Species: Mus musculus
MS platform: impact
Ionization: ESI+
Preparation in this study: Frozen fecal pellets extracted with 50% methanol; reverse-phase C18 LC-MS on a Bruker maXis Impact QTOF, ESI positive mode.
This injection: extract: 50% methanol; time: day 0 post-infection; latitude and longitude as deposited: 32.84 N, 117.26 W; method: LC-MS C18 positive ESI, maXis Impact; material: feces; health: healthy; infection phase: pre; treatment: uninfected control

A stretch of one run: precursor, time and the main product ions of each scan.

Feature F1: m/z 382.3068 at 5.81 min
strong (>30%): 85.034 109.106 144.106
medium (5-30%): 69.076 81.076 83.092 95.090 121.106 123.121 135.122 139.116 147.121 153.132 171.068 203.182 241.147 255.163 267.163

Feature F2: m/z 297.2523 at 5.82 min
strong (>30%): 81.075 93.074 95.090 107.090 109.106 121.106 135.122
medium (5-30%): 67.060 79.060 105.075 119.090 123.121 131.090 133.105 149.137 161.137 261.225 279.235

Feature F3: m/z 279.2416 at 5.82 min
strong (>30%): 81.076 93.075 95.091 107.091 109.105 135.122
medium (5-30%): 67.060 79.061 91.059 105.075 119.090 121.106 123.122 131.089 133.105 145.106 147.121 261.224

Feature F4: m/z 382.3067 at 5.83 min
strong (>30%): 85.034 109.106 123.121 144.106
medium (5-30%): 69.076 81.076 95.091 107.090 121.106 133.106 139.116 147.121 151.080 153.131 165.132 203.183 255.163 355.240

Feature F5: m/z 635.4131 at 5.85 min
strong (>30%): 563.378 564.380
medium (5-30%): 337.238
weak (<5%): 131.075 565.382

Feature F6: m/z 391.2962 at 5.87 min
strong (>30%): 145.105 309.260 355.265
medium (5-30%): 107.090 133.106 147.121 149.137 159.121 161.136 199.151 201.167 213.167 215.183 227.182 310.264 337.255 356.270 373.276

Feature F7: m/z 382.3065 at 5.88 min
strong (>30%): 151.080
medium (5-30%): 81.075 85.034 95.090 109.105 111.122 121.105 122.032 123.121 139.116 144.107 151.114 152.083 153.134 177.095 191.109 230.161
weak (<5%): 255.162

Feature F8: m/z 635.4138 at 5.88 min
strong (>30%): 563.377 564.382
medium (5-30%): 337.236 565.384
weak (<5%): 131.075 355.265 401.256 633.369

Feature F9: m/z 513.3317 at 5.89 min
strong (>30%): 447.243 465.254 511.305
medium (5-30%): 427.252 429.232 431.251 448.247 449.256 463.238 466.258 467.262 495.312
weak (<5%): 124.044 128.075 327.200 411.223 413.235 413.266

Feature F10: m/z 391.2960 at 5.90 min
strong (>30%): 145.105 309.260 355.265
medium (5-30%): 107.090 119.090 133.105 147.121 149.137 159.121 161.137 199.152 201.167 213.167 215.183 227.182 310.264 337.255 356.268

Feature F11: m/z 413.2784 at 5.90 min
strong (>30%): 107.091 121.105 145.106 147.120 159.122 161.136 199.153 215.183 309.260 355.265 356.272 357.278 392.249 392.751 393.256 401.255 401.759 411.223

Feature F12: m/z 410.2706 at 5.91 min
strong (>30%): 145.106 309.260 355.265
medium (5-30%): 133.106 149.137 159.120 161.136 199.152 201.166 213.167 215.182 245.156 310.262 337.253 356.267 373.275 392.250 401.255

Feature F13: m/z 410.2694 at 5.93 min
strong (>30%): 145.104 309.261 355.266
medium (5-30%): 107.091 135.122 147.120 149.136 159.121 161.136 199.152 201.168 213.166 215.183 245.156 310.264 337.254 356.271 373.276

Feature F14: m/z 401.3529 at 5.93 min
strong (>30%): 107.091 109.106 121.106 133.104 135.120 147.121 149.137 161.136 175.152 189.168 201.166 215.184 365.322 383.333
medium (5-30%): 119.090 127.116 159.120 384.335

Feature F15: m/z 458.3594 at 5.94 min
strong (>30%): 85.034 165.095 315.255 414.272 415.273 445.230
medium (5-30%): 95.090 107.090 121.105 135.121 144.108 147.121 161.137 163.154 251.241 316.262 353.273 447.240

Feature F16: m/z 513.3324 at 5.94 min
strong (>30%): 445.228 511.305
medium (5-30%): 162.116 221.131 343.188 427.223 446.234 447.247 463.239 465.257 495.310
weak (<5%): 121.105 151.081 249.124 411.254 429.236 466.259 496.315

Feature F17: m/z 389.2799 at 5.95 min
strong (>30%): 145.105 147.121 199.151 213.167 309.261 325.255 353.251 355.265
medium (5-30%): 133.106 159.121 161.137 201.168 211.151 215.183 307.245 326.258 335.239 371.261

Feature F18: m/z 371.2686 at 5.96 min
strong (>30%): 145.105 147.121 199.152 325.255
medium (5-30%): 133.105 157.106 159.121 161.137 173.135 185.135 193.053 197.135 211.153 213.168 243.141 307.247 309.260 353.250

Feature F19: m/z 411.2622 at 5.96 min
strong (>30%): 107.090 109.105 119.089 121.105 135.121 145.106 147.120 199.152 309.258 310.265 325.255 337.256 355.264 356.267 378.341 409.250
medium (5-30%): 159.121 191.184

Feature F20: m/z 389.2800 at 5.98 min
strong (>30%): 145.105 147.121 199.152 213.167 309.261 325.256 353.250 355.266
medium (5-30%): 133.106 149.137 159.121 161.137 201.167 211.152 215.183 307.245 335.240 371.261

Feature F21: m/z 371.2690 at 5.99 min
strong (>30%): 85.034 145.106 147.121 159.121 199.151 325.256 355.265
medium (5-30%): 105.075 107.090 133.107 135.122 148.125 161.136 201.169 213.168 307.246 309.260 353.250

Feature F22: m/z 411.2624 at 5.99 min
strong (>30%): 119.090
medium (5-30%): 85.034 107.090 135.084 145.105 309.259 355.264
weak (<5%): 81.076 91.061 95.091 121.105 133.070 133.105 149.135 159.122 191.184 310.265 337.253

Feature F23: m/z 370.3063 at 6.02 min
strong (>30%): 85.034 147.121
medium (5-30%): 107.089 109.107 119.089 133.104 135.122 145.106 159.122 161.135 199.150 213.167 227.181 268.267 311.223 325.253 337.255 355.266

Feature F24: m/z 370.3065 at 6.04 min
strong (>30%): 85.034
medium (5-30%): 95.090 107.091 109.107 121.105 144.105 145.107 147.120 149.136 159.122 161.136 191.184 199.152 268.265 311.226 325.253 337.255 355.265

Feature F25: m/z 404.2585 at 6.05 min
strong (>30%): 279.236
medium (5-30%): 81.076 95.091 107.090 109.105 121.106 126.025 135.122 137.137 145.107 147.121 149.135 159.120 161.136 251.240 280.239 325.256 371.263

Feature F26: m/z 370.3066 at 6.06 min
strong (>30%): 85.034
medium (5-30%): 86.037 109.107 121.106 135.121 144.106 145.106 159.120 311.224 355.267
weak (<5%): 95.091 107.090 123.120 147.124 161.136 191.182 199.153 209.193

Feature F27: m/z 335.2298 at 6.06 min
strong (>30%): 151.080
medium (5-30%): 119.087 123.085 133.106 135.122 137.100 152.082 191.108
weak (<5%): 95.091 107.090 109.106

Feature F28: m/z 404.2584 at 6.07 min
strong (>30%): 279.235
medium (5-30%): 81.076 95.091 105.075 107.091 109.106 121.104 123.120 126.026 133.107 135.121 147.123 149.135 159.123 161.140 175.153 280.238 325.256

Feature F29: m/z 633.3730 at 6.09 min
strong (>30%): 85.034 122.031 130.090 131.090 144.106 164.041 274.114 411.254
medium (5-30%): 91.060 119.090 133.104 145.105 148.101 183.068 456.313 472.344 504.315 563.379

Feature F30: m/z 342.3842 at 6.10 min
strong (>30%): 186.225 202.222 340.359
medium (5-30%): 109.105 151.079 184.213 187.231

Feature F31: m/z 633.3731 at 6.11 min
strong (>30%): 85.034 130.090 144.105 274.113 411.255
medium (5-30%): 91.059 93.076 119.090 122.032 131.090 133.106 145.108 159.119 164.042 183.069 456.314 472.343 563.375

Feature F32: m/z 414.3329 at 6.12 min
strong (>30%): 81.075 95.091 107.090 109.106 119.090 123.119 135.121 137.137 144.106 145.106 147.122 159.123 161.136 193.199 211.209 395.298
medium (5-30%): 121.105 175.152

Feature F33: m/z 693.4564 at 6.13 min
strong (>30%): 621.420 622.423
medium (5-30%): 131.074 623.422

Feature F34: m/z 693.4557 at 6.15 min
strong (>30%): 621.419 622.427
medium (5-30%): 131.075 335.222 623.432

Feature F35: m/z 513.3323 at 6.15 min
strong (>30%): 511.305
medium (5-30%): 158.100 271.183 391.110 449.263 467.273 495.314
weak (<5%): 147.121 162.059 165.094 184.076 427.246 431.252 476.295 476.800

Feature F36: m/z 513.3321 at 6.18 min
strong (>30%): 511.304
medium (5-30%): 118.091 124.044 184.076 357.279 391.116 415.287 431.252 449.259 467.272 495.305
weak (<5%): 72.086 109.107 271.182 392.114 407.258 413.235 511.247

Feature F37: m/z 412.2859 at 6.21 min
strong (>30%): 357.281
medium (5-30%): 95.091 107.091 109.106 135.121 147.121 149.137 159.121 161.136 175.152 195.141 215.183 221.157 243.212 247.172 275.203 355.267 358.283

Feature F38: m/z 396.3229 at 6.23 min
strong (>30%): 85.034
medium (5-30%): 93.075 95.091 99.049 109.106 121.105 123.122 133.105 135.120 144.106 147.121 161.137 357.281
weak (<5%): 81.075 149.136 175.153 217.200 235.210

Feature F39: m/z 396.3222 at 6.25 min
strong (>30%): 85.034
medium (5-30%): 86.037 93.077 95.090 99.050 107.091 109.105 119.089 123.120 133.105 135.121 144.106 145.105 147.121 161.138 217.198 337.243 357.284

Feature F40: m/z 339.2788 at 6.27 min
strong (>30%): 81.077 95.090 109.107 121.105 131.092 133.105 135.084 149.135 159.121 171.124 186.226 189.133 200.201 225.166 267.215 321.261 322.261 337.251

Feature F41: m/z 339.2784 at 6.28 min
strong (>30%): 81.076 91.061 93.076 95.091 107.090 119.088 121.105 149.098 159.120 161.135 186.224 189.127 199.152 200.203 201.167 213.165 241.200 321.259

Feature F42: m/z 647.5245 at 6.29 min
strong (>30%): 279.235 297.245
medium (5-30%): 95.091 109.105 135.121 161.136 243.214 261.224 280.237 298.247
weak (<5%): 121.106 123.121 137.136 147.121 155.111 179.147 262.227 357.281

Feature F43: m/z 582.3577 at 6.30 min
strong (>30%): 146.064 174.059 192.069 355.266
medium (5-30%): 147.068 175.062 193.073 245.156 356.269
weak (<5%): 128.054 147.122 159.121 213.166 227.183 247.172 273.186 337.253 357.276

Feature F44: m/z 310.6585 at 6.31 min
strong (>30%): 220.032 238.043 248.026 266.037
medium (5-30%): 93.075 95.091 107.090 145.105 159.121 186.025 199.153 202.023 204.037 222.047 230.016 240.057 267.041 284.047

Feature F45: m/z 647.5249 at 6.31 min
strong (>30%): 279.235 297.246
medium (5-30%): 95.091 123.122 261.225 280.239 298.247
weak (<5%): 109.106 121.106 135.121 137.136 161.137 165.131 209.156 223.173 243.215 262.230 315.256

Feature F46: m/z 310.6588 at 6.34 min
strong (>30%): 238.039 248.026 266.036
medium (5-30%): 121.105 123.048 145.105 147.121 159.121 186.027 202.023 204.035 213.168 220.032 222.048 230.018 240.056 267.044 284.046

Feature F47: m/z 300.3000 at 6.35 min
strong (>30%): 252.270 264.272 282.283
medium (5-30%): 79.061 81.073 82.071 83.090 95.089 97.106 109.105 121.105 133.106 147.122 253.277 257.175 265.273 283.289 297.101

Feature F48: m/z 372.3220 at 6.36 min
strong (>30%): 85.034
medium (5-30%): 109.106 135.120 144.106 211.209 313.240 337.252 355.264
weak (<5%): 86.037 107.089 119.091 145.065 145.107 149.101 161.134 189.129 195.140 357.281

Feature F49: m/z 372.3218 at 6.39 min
strong (>30%): 85.034
medium (5-30%): 95.087 107.091 109.106 121.107 135.122 144.106 149.100 211.152 211.208 313.238 337.252 355.262
weak (<5%): 119.089 145.067 147.122 357.279 370.367

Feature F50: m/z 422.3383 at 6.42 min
strong (>30%): 85.033 95.091 109.105 133.106 165.094
medium (5-30%): 81.074 93.073 121.105 123.121 144.105 145.106 173.135 203.109 205.127 243.139 285.244 385.236 386.245

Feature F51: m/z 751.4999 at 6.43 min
strong (>30%): 679.462 680.459
medium (5-30%): 131.075

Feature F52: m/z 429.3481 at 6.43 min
strong (>30%): 145.106 147.121 159.121 411.326 412.333 426.239
medium (5-30%): 95.089 121.106 123.120 133.106 161.137 187.153 213.169 227.184 255.214 303.232 317.248 427.246

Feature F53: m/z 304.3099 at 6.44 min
strong (>30%): 91.059 212.241
medium (5-30%): 92.062 213.244

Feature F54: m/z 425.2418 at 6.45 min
strong (>30%): 85.034 422.330 423.330
medium (5-30%): 95.090 107.091 109.105 121.105 123.120 144.107 145.107 147.120 149.136 151.078 159.121 161.139 191.109 201.168 411.328

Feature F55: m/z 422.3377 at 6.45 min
strong (>30%): 85.033 95.090 121.106 144.106 165.094 285.247
medium (5-30%): 105.074 107.093 109.104 133.109 145.104 151.080 161.138 173.136 191.110 203.111 205.124 243.138

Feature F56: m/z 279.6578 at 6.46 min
strong (>30%): 104.111 184.076
medium (5-30%): 81.075 86.101 95.091 112.996 125.004 131.007 136.934 149.021 154.945 172.955 180.962 190.967 198.971 210.971 216.981 228.980

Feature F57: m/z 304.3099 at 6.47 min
strong (>30%): 91.059 212.241
medium (5-30%): 92.063 213.244

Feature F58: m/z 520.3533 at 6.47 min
strong (>30%): 184.077
medium (5-30%): 104.112 125.004 185.080
weak (<5%): 86.102 258.113 337.276 502.331

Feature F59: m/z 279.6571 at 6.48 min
strong (>30%): 104.111 184.077
medium (5-30%): 86.101 95.090 112.995 118.925 125.004 131.005 136.936 149.021 154.946 162.953 172.956 180.961 190.966 198.970 216.982 228.982

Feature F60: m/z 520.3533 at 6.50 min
strong (>30%): 184.077
medium (5-30%): 86.102 104.112 125.004 185.080
weak (<5%): 258.113 337.276 502.329

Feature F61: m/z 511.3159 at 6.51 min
strong (>30%): 337.277 369.204 493.292 509.289
medium (5-30%): 79.061 95.092 104.112 109.104 135.118 151.081 165.096 166.095 184.079 352.230 370.207 395.256 494.297 504.222

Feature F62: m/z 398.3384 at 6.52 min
strong (>30%): 85.034
medium (5-30%): 86.039 135.121 144.105 339.257
weak (<5%): 81.073 95.091 97.104 107.089 109.106 121.107 123.120 145.109 149.136 159.121 161.139 237.223 340.255

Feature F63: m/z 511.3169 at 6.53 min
strong (>30%): 184.075 369.208 493.294 494.296 509.288
medium (5-30%): 81.075 104.113 109.106 130.055 133.104 145.105 147.120 161.135 166.102 337.275 370.212 395.259 495.301

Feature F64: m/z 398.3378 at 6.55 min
strong (>30%): 85.034
medium (5-30%): 121.107 133.107 135.122 144.107 237.221 329.202 339.256
weak (<5%): 81.076 93.075 95.089 107.089 109.105 147.121 159.124 311.183 340.256 347.212

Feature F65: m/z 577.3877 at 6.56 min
strong (>30%): 141.023 383.333
medium (5-30%): 97.069 109.070 149.101 159.034 257.193 258.197 271.208 299.239 365.321 384.337 401.345 402.349
weak (<5%): 147.121 159.119 229.164 253.197

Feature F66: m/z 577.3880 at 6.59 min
strong (>30%): 141.022 257.193 383.332 384.336 401.342
medium (5-30%): 97.071 109.069 121.106 147.122 149.101 159.033 195.006 203.147 253.199 259.243 271.207 365.323 402.348

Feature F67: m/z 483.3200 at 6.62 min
strong (>30%): 308.298 309.300
medium (5-30%): 446.286 481.291
weak (<5%): 131.074 308.219 310.307 446.788

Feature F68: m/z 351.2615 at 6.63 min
strong (>30%): 123.048
medium (5-30%): 81.074 83.091 106.069 107.089 147.119 151.043 152.083 178.053 179.036 190.990 318.248 349.239

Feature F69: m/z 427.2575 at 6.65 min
strong (>30%): 151.080 191.108
medium (5-30%): 81.074 105.075 107.091 121.106 133.105 135.121 145.105 147.120 157.106 159.122 161.136 173.136 185.136 213.170 217.128 425.245

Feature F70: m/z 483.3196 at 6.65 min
strong (>30%): 308.296 309.301
medium (5-30%): 333.240 339.290 481.295
weak (<5%): 123.050 159.122 165.094 184.081 191.113 340.303 446.293 446.795 465.321 466.312

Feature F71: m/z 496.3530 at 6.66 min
strong (>30%): 184.077
medium (5-30%): 104.112 125.004 185.081
weak (<5%): 86.101 258.112 313.276 478.331

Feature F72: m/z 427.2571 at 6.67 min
strong (>30%): 85.033 133.107 151.080 424.345 425.350
medium (5-30%): 93.073 95.091 109.107 135.120 144.106 145.109 147.121 159.120 161.136 184.076 189.162 191.111 425.238

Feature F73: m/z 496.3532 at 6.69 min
strong (>30%): 184.077
medium (5-30%): 104.112 125.004 185.080
weak (<5%): 86.102 258.113 313.276 478.331

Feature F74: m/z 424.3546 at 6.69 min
strong (>30%): 85.034
medium (5-30%): 83.091 95.091 109.105 144.106 161.136 263.240 335.192 353.202
weak (<5%): 81.075 86.038 93.074 133.108 147.122 149.137 165.096 245.228 365.269
